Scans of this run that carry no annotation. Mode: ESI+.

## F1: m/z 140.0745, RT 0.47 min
strong (>30%): 51.021 52.015 54.033
medium (5-30%): 55.031 55.934 56.035
weak (<5%): 55.046

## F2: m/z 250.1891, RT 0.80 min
strong (>30%): 70.050 78.017
medium (5-30%): 51.011 52.007 53.026 65.026 77.023 93.037 94.047 95.048 104.039 130.045 132.053 159.056

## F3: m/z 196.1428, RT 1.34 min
strong (>30%): 50.010 51.018 54.029 65.030 68.041 70.057 89.026 115.037
medium (5-30%): 56.045 63.015 75.013 78.025 136.006 154.053

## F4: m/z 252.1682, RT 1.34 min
strong (>30%): 51.020 55.048 66.026 68.041 69.036 69.048 69.059 70.031 77.028 79.045 148.072
medium (5-30%): 56.043 124.036 141.031

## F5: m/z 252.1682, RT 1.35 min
strong (>30%): 54.032 56.043 65.033 66.024 68.022 68.041 69.047 70.058 77.030 82.056 91.041 101.025 102.027 108.014

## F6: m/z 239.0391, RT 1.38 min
strong (>30%): 51.016 55.014 62.007 65.028 76.022 77.030 91.043 113.027 115.041 128.044 129.042 140.027 152.030
medium (5-30%): 129.026

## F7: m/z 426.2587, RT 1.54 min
strong (>30%): 55.050 83.053 84.032 91.042 134.049 157.044 168.063 169.055 172.071 208.064 258.899 341.174
medium (5-30%): 97.051 121.070

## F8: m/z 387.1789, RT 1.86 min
strong (>30%): 77.029 79.045 105.058
medium (5-30%): 103.042 106.061
weak (<5%): 51.018 65.031 80.047 91.043

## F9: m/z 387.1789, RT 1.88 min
strong (>30%): 79.046 105.059
medium (5-30%): 77.031 78.033 91.044 103.042 106.060
weak (<5%): 51.017 65.030 66.037 80.046 93.061

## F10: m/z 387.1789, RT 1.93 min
strong (>30%): 77.030 79.045 105.058
medium (5-30%): 91.043 103.042
weak (<5%): 106.062

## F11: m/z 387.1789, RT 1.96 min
strong (>30%): 77.030 79.046 105.058
medium (5-30%): 91.044 103.043 104.047 106.061
weak (<5%): 51.016 78.031 80.049

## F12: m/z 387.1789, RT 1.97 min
strong (>30%): 77.030 79.046 105.059
medium (5-30%): 91.045 103.042
weak (<5%): 51.017 55.048 80.046 88.011

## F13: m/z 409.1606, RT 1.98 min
strong (>30%): 57.064 68.045 70.057 77.032 78.029 113.021 141.928 151.042 154.040 169.078 180.068 199.019 228.060 283.078

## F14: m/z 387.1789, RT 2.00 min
strong (>30%): 77.052 79.068 105.088
medium (5-30%): 91.068 103.072 106.091
weak (<5%): 51.031 78.055 80.070

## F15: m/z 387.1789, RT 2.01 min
strong (>30%): 77.052 79.068 105.088
medium (5-30%): 103.072 106.092
weak (<5%): 51.032 78.055 80.073 91.071 104.074

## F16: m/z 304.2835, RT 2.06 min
strong (>30%): 56.042 57.063 88.066
medium (5-30%): 55.048 67.032 100.059 120.010
weak (<5%): 60.034 118.075 144.065 237.261

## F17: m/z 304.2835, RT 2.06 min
strong (>30%): 56.044 57.064
medium (5-30%): 55.035 58.059 60.038 68.047 71.078 72.073 74.050 88.066 90.044 98.087

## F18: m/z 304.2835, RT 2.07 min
strong (>30%): 56.043 57.062 60.035 88.066
medium (5-30%): 57.050 58.059 59.029 70.055 74.052 134.988

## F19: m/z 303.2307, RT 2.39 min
strong (>30%): 55.031 67.026 77.008 79.021 81.036 91.017 105.027
medium (5-30%): 53.015 65.011 93.028 95.042 103.010 115.006 117.020

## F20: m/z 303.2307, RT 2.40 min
strong (>30%): 55.030 65.012 67.026 77.007 79.020 91.016 105.026
medium (5-30%): 51.000 53.016 81.036 115.007 128.007 131.032 154.997

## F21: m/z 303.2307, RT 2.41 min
strong (>30%): 55.031 67.026 77.006 79.021 81.037 91.015 105.026
medium (5-30%): 50.999 65.011 78.011 93.030 117.020 129.017 130.015

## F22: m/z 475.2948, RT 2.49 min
strong (>30%): 57.079 77.051
medium (5-30%): 58.082 78.055 91.068 95.063 105.090 152.086 153.096 215.063 251.091 252.094
weak (<5%): 119.104 132.113

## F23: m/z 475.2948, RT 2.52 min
strong (>30%): 57.079 77.051
medium (5-30%): 58.082 91.070 92.073 95.065 105.087 119.104 147.142 152.090 153.094 175.046 215.059 251.084

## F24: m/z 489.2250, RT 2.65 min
strong (>30%): 105.069
medium (5-30%): 77.038 79.054 91.053 106.073 119.049
weak (<5%): 103.053

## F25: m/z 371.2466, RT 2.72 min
strong (>30%): 339.184 340.186
medium (5-30%): 157.088 158.094 182.095 184.110 325.165
weak (<5%): 341.192

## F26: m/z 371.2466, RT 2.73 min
strong (>30%): 339.185 340.187
medium (5-30%): 157.086 158.093 182.095 184.109 325.165
weak (<5%): 341.193

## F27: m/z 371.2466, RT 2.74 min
strong (>30%): 339.182 340.188
medium (5-30%): 157.088 158.092 182.095 184.110 325.170
weak (<5%): 326.176

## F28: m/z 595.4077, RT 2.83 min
strong (>30%): 130.063 221.106 234.085 249.102 276.122
medium (5-30%): 57.068 195.064 204.081 205.085 211.085 247.121 250.103 275.115 277.128

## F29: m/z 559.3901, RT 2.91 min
strong (>30%): 198.126 199.131 371.245 514.317
medium (5-30%): 174.126 184.112 214.158 341.196 355.213 356.219 357.226 372.245 515.320 528.330

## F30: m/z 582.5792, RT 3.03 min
strong (>30%): 57.080 70.077 88.091
medium (5-30%): 55.064 58.084 67.067 69.081 71.098 72.098 85.117 95.102 102.109 139.097 199.173

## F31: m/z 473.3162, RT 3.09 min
strong (>30%): 57.069
medium (5-30%): 58.073 77.037 91.052 132.090 147.115 155.023 249.064
weak (<5%): 117.068 119.045 173.035

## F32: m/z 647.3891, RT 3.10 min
strong (>30%): 57.068 69.032 93.068 178.153 210.075 248.167 274.136 378.117 380.218 421.203 431.182 592.348
medium (5-30%): 105.063 120.076

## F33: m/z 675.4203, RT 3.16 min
strong (>30%): 57.066 83.051 107.084 134.096 174.125 564.222
medium (5-30%): 62.057 69.033 105.061 161.099 230.101 311.239 336.195 513.272

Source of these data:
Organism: Antarctic bacteria
Acquired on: Agilent QTOF
Preparation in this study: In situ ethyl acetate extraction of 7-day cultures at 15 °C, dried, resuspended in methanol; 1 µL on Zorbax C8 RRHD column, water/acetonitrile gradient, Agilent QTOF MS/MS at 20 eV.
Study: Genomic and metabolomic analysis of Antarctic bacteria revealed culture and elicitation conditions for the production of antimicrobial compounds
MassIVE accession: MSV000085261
